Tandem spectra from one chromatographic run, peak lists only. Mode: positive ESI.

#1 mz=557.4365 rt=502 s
peak_mz: 125.0863; 142.9408; 147.9898; 210.1220; 226.2170; 226.8901; 226.9501; 227.2098; 227.9581; 267.2112; 325.2159; 422.2896; 475.3409; 495.3569; 513.2802; 521.5706; 555.4260; 555.4877; 555.5513; 557.4378
rel_int: 0.04; 0.07; 0.03; 0.04; 0.05; 0.04; 0.07; 0.04; 0.04; 0.04; 0.05; 0.04; 0.05; 0.04; 0.03; 0.04; 0.04; 0.05; 0.04; 1.00

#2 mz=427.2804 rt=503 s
peak_mz: 108.0978; 124.9935; 145.1081; 147.0835; 147.1085; 158.9627; 161.1376; 173.1289; 184.8795; 189.0152; 191.1885; 203.1830; 205.1928; 213.1055; 220.0943; 235.2361; 242.8436; 243.1548; 287.1804; 301.1445; 315.1624; 375.2719; 411.3640; 412.3466; 424.4018; 425.2677; 425.3596; 427.2850
rel_int: 0.07; 0.05; 0.06; 0.05; 0.06; 0.11; 0.07; 0.07; 0.07; 0.08; 0.06; 0.06; 0.05; 0.06; 0.05; 0.06; 0.07; 0.07; 0.06; 0.08; 0.10; 0.05; 0.11; 0.07; 0.05; 0.08; 1.00; 0.44

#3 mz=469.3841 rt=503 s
peak_mz: 200.9168; 229.1099; 287.1645; 427.2121; 427.2845; 428.3008; 429.2658; 429.3091; 430.3129; 431.3032; 431.3293; 466.5403; 467.2772; 467.3448; 467.4386; 467.5349; 469.3818
rel_int: 0.03; 0.02; 0.02; 0.03; 0.13; 0.05; 0.05; 0.06; 0.04; 0.03; 0.03; 0.03; 0.02; 0.03; 0.02; 0.03; 1.00

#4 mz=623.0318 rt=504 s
peak_mz: 204.9726; 287.9364; 289.9376; 290.9242; 291.9384; 292.9199; 311.9490; 329.9676; 331.9519; 333.9464; 351.9436; 373.9607; 393.9749; 395.9678; 411.9738; 413.9783; 415.9598; 455.9896; 457.9913; 475.9930; 477.9887; 478.9850; 540.0068; 540.9976; 558.0129; 559.0133; 621.4173; 623.0300
rel_int: 0.05; 0.06; 0.14; 0.06; 0.12; 0.05; 0.05; 0.05; 0.17; 0.06; 0.07; 0.09; 0.29; 0.06; 0.07; 0.24; 0.17; 0.28; 0.08; 0.36; 0.57; 0.10; 1.00; 0.11; 0.42; 0.06; 0.06; 0.91

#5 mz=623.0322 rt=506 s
peak_mz: 204.9731; 226.9494; 269.9385; 289.9439; 290.9327; 292.9170; 329.9652; 331.9553; 333.9551; 351.9555; 353.9378; 373.9708; 391.9803; 393.9749; 413.9769; 415.9642; 416.9649; 455.9872; 457.9803; 475.9962; 477.9889; 478.9811; 540.0082; 541.0131; 558.0099; 559.0204; 621.4106; 623.0348
rel_int: 0.06; 0.07; 0.07; 0.13; 0.14; 0.06; 0.05; 0.16; 0.06; 0.11; 0.05; 0.05; 0.07; 0.23; 0.13; 0.19; 0.05; 0.30; 0.08; 0.26; 0.42; 0.08; 1.00; 0.14; 0.29; 0.07; 0.04; 0.88

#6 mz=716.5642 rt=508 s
peak_mz: 184.0710; 200.1417; 200.9594; 219.1948; 252.2660; 253.2666; 264.1636; 264.2668; 265.2708; 266.2585; 272.2549; 282.2838; 301.1392; 378.8865; 417.3149; 439.2783; 443.3116; 506.4800; 518.3776; 518.4938; 519.4828; 520.4772; 520.5378; 536.4979; 537.5098; 655.4572; 698.5509; 714.4818
rel_int: 0.45; 0.02; 0.02; 0.02; 0.28; 0.07; 0.02; 1.00; 0.22; 0.05; 0.06; 0.17; 0.03; 0.03; 0.02; 0.02; 0.05; 0.06; 0.02; 0.14; 0.08; 0.03; 0.03; 0.08; 0.06; 0.04; 0.04; 0.03

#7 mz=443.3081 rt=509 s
peak_mz: 243.1277; 245.1481; 246.1482; 441.2702; 441.3099; 443.3091
rel_int: 0.07; 1.00; 0.14; 0.03; 0.04; 0.25

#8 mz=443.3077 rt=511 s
peak_mz: 243.1336; 245.1485; 246.1521; 441.3047; 443.3064
rel_int: 0.09; 1.00; 0.11; 0.08; 0.21

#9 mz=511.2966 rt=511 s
peak_mz: 95.0934; 121.1024; 189.0509; 237.2229; 239.9590; 242.9387; 243.1299; 245.1490; 246.1537; 262.8739; 263.1624; 283.2636; 284.3248; 355.3000; 399.1028; 443.3035; 444.3154; 445.3256; 467.3498; 508.4257; 508.4612; 508.5773; 509.2151; 509.3480; 509.4052; 509.4549; 509.5017; 509.5836
rel_int: 0.03; 0.03; 0.03; 0.03; 0.03; 0.03; 0.09; 0.75; 0.11; 0.03; 0.03; 0.06; 0.05; 0.04; 0.03; 0.55; 0.17; 0.06; 0.04; 0.05; 0.07; 1.00; 0.03; 0.08; 0.09; 0.04; 0.06; 0.65

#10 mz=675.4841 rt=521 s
peak_mz: 96.0974; 121.1063; 155.0739; 175.0349; 180.1108; 184.0499; 184.0786; 200.9547; 218.9270; 256.2248; 265.9088; 270.8467; 293.0663; 306.2270; 313.2485; 336.9096; 351.3098; 392.3115; 415.3366; 471.3358; 489.3064; 507.2767; 585.5450; 672.4993; 673.4850; 673.5160; 673.6470; 675.4836
rel_int: 0.04; 0.03; 0.03; 0.04; 0.03; 0.06; 0.09; 0.25; 0.04; 0.03; 0.03; 0.03; 0.03; 0.03; 0.03; 0.04; 0.03; 0.03; 0.04; 0.04; 0.03; 0.03; 0.05; 0.06; 0.07; 0.10; 0.04; 1.00

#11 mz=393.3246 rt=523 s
peak_mz: 134.0542; 134.1014; 135.1104; 184.0902; 190.0450; 275.2664; 313.1342; 322.2558; 391.1462; 391.3224
rel_int: 0.17; 1.00; 0.23; 0.17; 0.15; 0.19; 0.17; 0.19; 0.19; 0.21

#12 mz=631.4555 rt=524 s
peak_mz: 109.1032; 138.8812; 150.1078; 158.9587; 184.8888; 206.8947; 226.1984; 226.9555; 319.1793; 322.2473; 337.2286; 349.2355; 375.2755; 427.1989; 501.3366; 561.2663; 628.4572; 628.5909; 629.3844; 629.4575; 629.4955; 631.4491
rel_int: 0.06; 0.04; 0.05; 0.06; 0.07; 0.04; 0.05; 0.21; 0.06; 0.06; 0.08; 0.10; 0.04; 0.04; 0.05; 0.07; 0.07; 0.06; 0.14; 0.22; 0.11; 1.00

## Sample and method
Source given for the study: animalia
Mass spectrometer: maXis
Preparation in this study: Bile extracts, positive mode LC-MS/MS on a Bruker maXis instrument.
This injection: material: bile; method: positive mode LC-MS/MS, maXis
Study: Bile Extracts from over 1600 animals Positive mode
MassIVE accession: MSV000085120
